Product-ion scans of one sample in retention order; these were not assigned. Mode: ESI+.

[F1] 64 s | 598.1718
m/e       Int.
146.0601  67
156.0422  22
159.0909  26
181.0676  21
188.0707  1000
189.0742  114
203.0506  50
205.0480  25
205.0972  485
206.0997  43
227.0789  57
235.0060  46
252.9971  24

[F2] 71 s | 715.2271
m/e       Int.
146.0587  24
159.0934  28
188.0708  1000
189.0740  187
205.0973  853
206.1008  117
231.0668  24

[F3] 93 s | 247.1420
m/e       Int.
91.0534   30
109.0632  29
115.0533  46
117.0670  26
118.0642  411
119.0685  35
121.0637  44
137.0582  46
142.0630  66
143.0716  120
144.0792  290
145.0854  21
146.0585  1000
147.0617  82
149.0583  71
170.0579  158
188.0691  355
189.0708  25

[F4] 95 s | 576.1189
m/e       Int.
174.0200  348
192.0304  434
210.0406  352
218.0092  779
219.0119  98
228.0508  135
236.0190  999
237.0213  101
254.0296  826
255.0328  116
272.0401  139
309.0871  199
327.0961  375
328.0990  84
345.1067  199
353.0739  133
358.0537  77
371.0836  95
397.0638  1000
398.0664  240
415.0740  833
416.0777  160

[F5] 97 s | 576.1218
m/e       Int.
105.0318  68
174.0206  380
192.0310  469
210.0414  330
218.0100  800
219.0133  106
228.0513  135
236.0206  960
237.0239  111
254.0308  917
255.0345  93
272.0409  154
309.0876  173
327.0978  392
328.0996  84
345.1088  190
353.0768  113
371.0874  108
397.0656  1000
398.0689  208
415.0762  844
416.0800  189

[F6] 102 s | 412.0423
m/e       Int.
105.0329  223
118.0647  289
130.0495  123
153.0286  330
182.9748  99
196.9553  122
202.0442  140
208.0080  96
209.9839  70
218.0130  112
219.0668  76
232.9852  1000
234.9792  114
236.0228  79
236.0946  196
237.0791  86
254.0297  122
268.0393  114
325.0604  430
341.0554  80
343.0692  88
344.0757  90

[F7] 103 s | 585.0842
m/e       Int.
105.0336  205
137.0946  98
174.0218  144
175.1485  143
180.0659  107
192.0340  185
193.1608  108
202.0474  1000
203.0494  107
209.1293  86
210.0437  184
218.0114  708
219.0163  109
224.0290  558
225.0330  108
236.0224  844
254.0332  882
272.0440  134
327.1031  93
383.0815  91
397.0711  406
415.0795  280

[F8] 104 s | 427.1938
m/e       Int.
105.0340  89
175.1486  54
181.0135  54
181.1315  84
199.0231  263
200.0270  54
206.0479  103
217.0324  166
246.0074  69
249.1147  61
251.1625  1000
252.1627  62
264.0234  62
332.0841  60
427.1904  86

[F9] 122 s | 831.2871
m/e       Int.
259.0765  311
260.0781  41
265.1208  35
277.0865  288
278.0919  43
303.0676  21
309.0829  104
344.1295  258
345.1287  49
377.1155  36
395.1302  40
435.1199  37
462.1728  69
479.1967  182
480.1983  63
523.1862  154
524.1902  46
553.1867  22
567.1761  1000
568.1802  271
569.1780  53

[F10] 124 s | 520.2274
m/e       Int.
123.0525  32
152.0329  21
169.0590  26
256.1161  170
257.1189  21
270.0742  100
287.1005  1000
288.1042  159
289.1077  21

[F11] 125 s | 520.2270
m/e       Int.
123.0533  29
169.0596  26
256.1162  146
270.0742  102
287.1006  1000
288.1040  139
289.1060  23

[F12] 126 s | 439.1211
m/e       Int.
141.0237  40
181.0161  106
199.0227  63
214.0891  62
223.1005  47
231.1094  68
241.0487  48
245.0372  38
256.1159  1000
257.1217  92
258.1289  53
263.0908  258
264.0906  82
265.1009  40
287.1065  39

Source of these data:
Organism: Homo sapiens
Instrument: maXis
Study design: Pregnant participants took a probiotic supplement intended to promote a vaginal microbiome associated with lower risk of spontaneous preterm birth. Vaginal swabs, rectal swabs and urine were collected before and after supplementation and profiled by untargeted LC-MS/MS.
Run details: clinical group: pregnant; treatment: after probiotic supplement; material: urine; method: C18 RP-UHPLC, positive, Bruker maXis Impact
Title: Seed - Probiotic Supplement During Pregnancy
